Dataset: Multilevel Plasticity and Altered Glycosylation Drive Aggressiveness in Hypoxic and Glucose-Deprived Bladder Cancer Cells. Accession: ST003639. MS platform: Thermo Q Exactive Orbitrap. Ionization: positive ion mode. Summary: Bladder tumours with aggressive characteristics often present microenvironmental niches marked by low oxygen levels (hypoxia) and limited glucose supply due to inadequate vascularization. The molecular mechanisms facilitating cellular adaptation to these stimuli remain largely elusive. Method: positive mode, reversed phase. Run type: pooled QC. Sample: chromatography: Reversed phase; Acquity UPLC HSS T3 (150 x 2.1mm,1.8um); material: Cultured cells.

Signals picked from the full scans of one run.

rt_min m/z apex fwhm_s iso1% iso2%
0.73 185.1147 4.0e5 7 - -
0.73 191.1040 3.7e5 7 - -
0.73 129.0523 3.7e5 8 - -
0.73 220.9344 3.6e5 5 - -
0.73 101.0036 3.6e5 7 - -
0.73 199.1303 2.9e5 7 - -
0.76 226.9512 1.0e7 7 - -
0.76 164.9204 2.3e6 9 - -
0.76 158.9639 2.1e6 5 - -
0.76 155.0677 1.9e6 7 - -
0.76 180.8943 1.4e6 7 - -
0.76 317.1145 9.2e5 5 16 -
0.76 196.8684 3.5e5 7 - -
0.78 206.0551 4.9e6 5 - -
0.78 222.0290 1.4e6 4 - -
0.78 219.0264 8.7e5 5 - -
0.78 265.1115 3.0e5 5 - -
0.80 105.1106 6.0e6 7 4 -
0.80 203.0524 4.7e6 5 - -
0.80 137.0707 3.9e6 10 6 2
0.80 90.0555 2.0e6 5 - -
0.80 243.1831 1.6e6 4 - -
0.80 164.9299 1.4e6 7 - -
0.80 80.9485 1.1e6 4 - -
0.80 180.9037 8.8e5 7 - -
0.80 104.0786 7.9e5 5 - -
0.80 104.1110 7.6e5 5 - -
0.80 178.0085 6.8e5 4 - -
0.80 96.9222 6.6e5 4 - -
0.80 169.9857 6.2e5 5 - -
0.80 82.9455 3.8e5 4 - -
0.80 150.1124 3.7e5 16 - -
0.80 155.0425 3.5e5 5 - -
0.80 104.1103 3.3e5 7 - -
0.80 133.0607 3.0e5 8 - -
0.82 184.0732 2.3e7 6 6 -
0.82 162.1123 7.9e6 9 7 -
0.82 148.0603 5.9e6 8 - -
0.82 130.0499 2.6e6 9 - -
0.82 142.9480 1.6e6 9 - -
0.82 119.0856 1.5e6 4 10 -
0.82 134.0447 1.3e6 8 - -
0.82 170.0422 9.9e5 5 - -
0.82 192.0241 9.5e5 5 - -
0.82 126.0220 9.2e5 6 - -
0.82 136.0479 3.7e5 5 - -
0.82 156.0265 3.5e5 5 - -
0.82 104.1035 3.5e5 8 - -
0.84 132.0768 3.9e7 12 4 1
0.84 116.0708 2.1e7 8 5 -
0.84 80.0501 6.4e6 6 6 -
0.84 98.9846 2.9e6 9 - -
0.84 121.0650 9.5e5 114 - -
0.84 142.9385 8.7e5 13 - -
0.84 104.1355 5.6e5 12 - -
0.84 134.1175 4.6e5 4 - -
0.84 332.5613 4.5e5 5 - -
0.84 133.0738 4.4e5 14 - -
0.84 70.0658 4.1e5 6 - -
0.84 249.1555 3.9e5 5 - -
0.84 138.0523 3.5e5 4 - -
0.84 664.1147 3.3e5 5 - -
0.87 118.0864 6.2e6 9 5 2
0.87 348.0698 2.5e6 4 12 -
0.87 123.0554 2.0e6 13 5 -
0.87 162.0760 7.3e5 5 - -
0.87 136.0616 6.0e5 8 - -
0.87 163.1228 5.5e5 9 - -
0.87 112.0508 4.2e5 6 - -
0.87 370.0519 3.7e5 4 - -
0.87 131.1179 2.9e5 4 - -
0.89 122.0966 2.3e6 5 - -
0.89 136.0756 4.5e5 8 - -
0.89 163.1116 4.2e5 412 - -
0.89 114.0665 3.5e5 12 - -
0.91 132.1017 2.0e6 8 7 4
0.91 111.0920 7.1e5 277 8 -
0.91 125.9863 5.4e5 6 - -
0.91 115.0756 4.0e5 60 - -
0.91 86.0970 4.0e5 5 - -
0.91 252.1088 3.3e5 6 - -
0.93 258.1098 4.4e5 12 - -
0.95 79.0218 2.3e6 13 - -
0.95 128.1071 1.1e6 460 9 -
0.95 74.0607 5.4e5 227 - -
0.97 127.9794 1.0e6 13 - -
0.97 177.9576 5.5e5 21 - -
0.97 234.9563 3.4e5 13 - -
1.00 193.9299 7.9e5 25 - -
1.02 172.9563 1.3e6 18 4 34
1.02 134.0393 1.3e6 13 - -
1.02 123.0405 4.3e5 13 - -
1.02 102.0343 3.6e5 12 - -
1.02 181.9792 3.3e5 18 - -
1.04 98.5125 3.3e6 13 - -
1.04 154.9901 1.7e6 13 - -
1.04 131.9298 1.3e6 24 - -
1.04 110.0204 8.2e5 13 - -
1.04 111.0236 3.5e5 21 - -
1.06 143.0395 2.2e6 13 5 9
1.06 89.5073 1.2e6 14 - -
1.06 98.0141 6.8e5 16 - -
1.06 133.9268 4.3e5 24 - -
1.08 149.9403 5.8e5 24 - -
1.13 128.9509 6.3e6 27 2 -
1.13 148.9769 1.7e6 7 - -
1.15 146.9612 7.3e5 21 - -
1.15 126.9555 4.1e5 22 - -
1.15 155.0677 3.8e5 20 - -
1.21 172.9769 1.4e6 14 5 7
1.21 99.0809 7.2e5 69 8 -
1.21 155.9741 4.8e5 91 - -
1.21 127.1118 3.6e5 322 - -
1.24 141.9585 9.8e6 61 3 -
1.24 163.0388 5.2e6 193 10 -
1.24 159.9691 2.1e6 55 - -
1.24 148.9770 1.9e6 25 - -
1.24 158.9613 1.6e6 44 - -
1.24 107.9508 1.1e6 22 - -
1.24 110.0091 7.0e5 264 - -
1.24 128.0194 6.8e5 68 - -
1.24 139.1117 6.1e5 416 - -
1.24 161.0960 6.0e5 283 13 -
1.24 79.0186 5.8e5 54 - -
1.24 139.9632 5.6e5 229 - -
1.24 102.9707 4.9e5 43 - -
1.24 125.9611 3.9e5 17 - -
1.24 158.9721 3.7e5 88 - -
1.24 125.0962 3.5e5 351 - -
1.26 103.0394 2.0e6 23 4 3
1.26 140.9616 2.0e6 392 6 16
1.26 119.0857 1.5e6 233 - -
1.26 101.0601 1.5e6 42 6 -
1.26 73.0655 1.1e6 114 6 -
1.26 109.1015 9.6e5 293 10 -
1.26 159.0651 8.5e5 131 9 -
1.26 133.0859 6.6e5 96 - -
1.28 308.0907 2.3e7 4 - -
1.28 113.0349 1.1e6 4 - -
1.28 130.0500 1.1e6 6 - -
1.28 174.9914 9.7e5 4 - -
1.28 136.0619 6.6e5 6 - -
1.28 133.0077 6.4e5 5 - -
1.28 70.0133 5.2e5 68 - -
1.28 151.0181 4.4e5 4 - -
1.28 162.0760 4.2e5 4 - -
1.30 137.0457 9.1e7 5 4 -
1.30 123.0554 1.5e7 5 - -
1.30 159.0277 6.6e6 5 - -
1.30 136.0757 1.3e6 5 - -
1.30 174.0341 8.3e5 5 - -
1.30 185.9847 5.2e5 8 - -
1.30 119.0494 3.2e5 5 - -
1.30 147.0440 3.2e5 8 - -
1.41 79.0219 2.9e6 29 2 -
1.41 128.9712 3.2e5 54 - -
1.43 86.0970 2.7e6 9 5 -
1.45 132.1019 1.6e7 7 6 -
1.45 130.9665 5.3e6 54 - -
1.45 152.0566 4.9e5 7 - -
1.47 268.1037 2.6e6 5 12 -
1.47 269.0877 1.5e6 7 - -
1.47 291.0696 9.5e5 7 - -
1.47 163.1228 5.9e5 43 12 -
1.47 307.0435 4.9e5 7 - -
1.47 284.0986 4.6e5 7 - -
1.52 201.0082 4.0e5 81 - -
1.54 276.8964 3.6e5 62 - -
1.58 150.0371 1.8e6 94 - -
1.58 150.0549 6.7e5 5 - -
1.58 195.0652 3.2e5 234 - -
1.61 79.0219 3.0e6 52 - -
1.61 236.1127 4.3e5 182 12 -
1.69 120.0238 5.8e6 181 - -
1.71 250.0932 7.0e5 4 - -
1.74 120.0809 1.9e7 5 8 -
1.74 166.0862 1.9e7 5 11 -
1.74 103.0546 9.8e5 5 - -
1.78 131.9743 1.4e6 257 3 -
1.78 195.1227 3.3e5 8 - -
1.80 220.1178 2.0e6 4 - -
1.80 171.9928 1.8e6 206 4 -
1.84 100.0761 6.4e5 476 9 -
1.87 232.1541 3.4e6 5 12 -
1.89 99.0141 3.4e5 29 - -
1.93 621.4427 4.2e5 5 - -
1.93 709.9328 3.5e5 6 - -
1.93 710.2196 3.0e5 8 - -
1.95 146.1174 4.4e5 5 - -
1.95 710.0761 3.6e5 6 - -
1.95 621.3174 3.3e5 5 - -
1.95 621.5681 3.2e5 5 - -
1.95 621.1922 3.1e5 5 56 -
1.98 188.0705 4.2e6 4 11 -
1.98 298.0965 4.0e6 5 - -
1.98 205.0969 3.6e6 4 13 -
2.00 200.0472 1.0e8 5 10 32
2.00 154.0417 2.7e7 5 9 30
2.00 136.0215 2.1e7 94 - -
2.00 84.0814 4.9e6 83 - -
